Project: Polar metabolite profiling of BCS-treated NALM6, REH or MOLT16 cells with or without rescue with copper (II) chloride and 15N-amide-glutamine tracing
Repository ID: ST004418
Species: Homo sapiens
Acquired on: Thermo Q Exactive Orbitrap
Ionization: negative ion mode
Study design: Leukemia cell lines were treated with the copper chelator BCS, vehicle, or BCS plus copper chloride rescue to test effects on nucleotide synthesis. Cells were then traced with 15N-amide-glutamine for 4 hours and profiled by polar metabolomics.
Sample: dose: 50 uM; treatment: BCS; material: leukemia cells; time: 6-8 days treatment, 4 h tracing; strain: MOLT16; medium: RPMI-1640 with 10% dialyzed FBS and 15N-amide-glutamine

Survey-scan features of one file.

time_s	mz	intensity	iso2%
501	80.965	1.3e6	-
501	313.024	1.2e6	-
501	329.073	1.1e6	11
501	339.074	9.0e5	-
501	229.977	6.2e5	-
501	354.069	5.3e5	-
501	376.051	4.1e5	-
501	217.049	3.8e5	-
501	418.996	3.4e5	-
501	226.014	3.1e5	-
501	362.994	3.0e5	-
501	459.046	3.0e5	-
501	381.080	2.6e5	-
501	341.975	2.5e5	-
501	170.011	2.4e5	-
501	326.074	2.3e5	-
501	293.051	2.2e5	-
501	394.009	1.9e5	-
501	238.979	1.8e5	-
501	357.068	1.8e5	-
501	446.992	1.7e5	-
501	275.003	1.6e5	-
502	311.069	2.4e5	-
502	295.013	2.2e5	-
502	343.034	2.0e5	-
502	487.041	1.7e5	-
502	291.084	1.4e6	-
502	321.046	5.2e5	-
502	255.234	4.7e5	-
502	168.014	3.6e5	-
502	273.074	3.3e5	-
502	664.119	2.9e5	-
502	275.014	2.8e5	-
502	319.079	2.5e5	-
502	293.177	2.3e5	-
502	431.095	2.2e5	-
502	167.006	2.1e5	-
502	382.064	1.9e5	-
502	113.026	1.6e5	-
504	320.063	6.1e5	-
